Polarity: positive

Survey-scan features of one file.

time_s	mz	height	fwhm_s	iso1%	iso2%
797	139.989	6.7e1	18	-	-
797	284.914	3.1e1	3	-	-
797	101.013	8.6e0	5	-	-
798	172.975	2.0e1	4	-	-
798	389.846	5.1e0	3	-	-
799	126.975	1.9e1	5	-	-
799	110.519	1.1e1	6	-	-
800	113.017	4.6e1	11	-	-
800	130.007	5.1e0	3	-	-
800	140.987	4.8e1	6	-	-
800	125.964	1.8e1	2	-	-
801	531.407	1.1e1	3	-	-
801	100.012	1.6e1	8	-	-
801	436.405	7.5e0	4	-	-
802	158.965	6.7e1	5	-	-
802	139.991	6.3e1	3	-	-
802	115.960	1.3e1	5	-	-
802	101.071	3.1e1	2	-	-
802	313.891	2.3e1	4	-	-
803	151.978	8.1e0	7	-	-
803	101.511	1.4e1	5	-	-
803	108.960	7.1e0	5	-	-
805	143.964	6.7e1	11	-	-
805	302.898	7.1e0	5	-	-
806	140.993	5.2e1	6	-	-
806	139.991	6.2e1	4	-	-
806	158.963	5.4e1	6	-	-
807	140.952	3.1e1	4	-	-
807	130.972	1.8e1	3	-	-
807	181.978	5.1e0	4	-	-
807	632.582	1.6e1	4	-	-
807	101.045	1.2e1	5	-	-
807	476.476	5.3e0	3	-	-
808	313.897	1.9e1	5	-	-
808	153.951	1.4e1	8	-	-
808	101.516	1.0e1	5	-	-
808	289.888	6.1e0	5	-	-
809	144.979	2.0e1	7	-	-
810	113.978	1.3e1	4	-	-
810	125.970	2.1e1	2	-	-
812	619.570	6.1e0	6	-	-
813	241.889	3.8e1	6	-	-
813	512.528	7.1e0	4	-	-
813	256.912	1.5e1	4	-	-
814	140.989	3.8e1	3	-	-
814	100.012	2.1e1	9	-	-
814	172.989	2.0e1	4	-	-
814	575.606	5.1e0	5	-	-
814	111.522	8.4e1	17	-	-
814	110.970	9.1e0	3	-	-
815	196.980	8.1e0	5	-	-
815	476.439	1.2e1	4	-	-
815	102.506	1.1e1	7	-	-
816	113.964	1.9e1	6	-	-
816	101.076	3.2e1	5	-	-
818	187.979	1.4e1	4	-	-
818	154.974	7.0e1	5	-	-
818	299.876	7.1e0	6	-	-
819	102.032	1.1e1	4	-	-
819	131.531	6.1e0	5	-	-
820	144.978	2.2e1	5	-	-
820	588.531	8.6e0	4	-	-
820	110.531	8.1e0	5	-	-
820	139.990	6.7e1	13	-	-
821	243.900	2.4e1	4	-	-
821	113.015	3.8e1	6	-	-
821	108.021	1.5e1	4	-	-
821	101.006	1.4e1	5	-	-
821	314.889	6.3e0	6	-	-
822	143.964	7.2e1	9	-	-
823	125.972	2.0e1	6	-	-
823	618.668	5.1e0	4	-	-
823	138.975	1.4e1	3	-	-
823	562.511	1.2e1	4	-	-
824	153.967	2.2e1	8	-	-
824	438.419	1.2e1	4	-	-
824	109.014	8.9e0	4	-	-
825	143.961	7.9e1	3	-	-
825	102.036	1.1e1	7	-	-
826	111.519	5.8e1	4	-	-
826	112.517	4.7e1	7	-	-
826	146.975	1.0e1	3	-	-
826	115.957	9.8e0	5	-	-
826	125.968	1.9e1	3	-	-
826	110.516	1.3e1	6	-	-
826	630.568	1.0e1	5	-	-
826	166.998	9.2e0	5	-	-
827	476.460	9.1e0	3	-	-
828	101.070	4.1e1	7	-	-
828	429.331	1.3e1	4	-	-
829	452.423	1.7e1	3	-	-
829	108.018	1.4e1	8	-	-
829	149.987	1.1e1	4	-	-
829	158.967	4.5e1	5	-	-
829	112.520	4.3e1	6	-	-
831	113.018	4.8e1	6	-	-
831	112.110	8.1e0	7	-	-
831	138.966	7.3e0	4	-	-
831	115.967	1.1e1	6	-	-
832	186.986	7.9e1	3	-	-
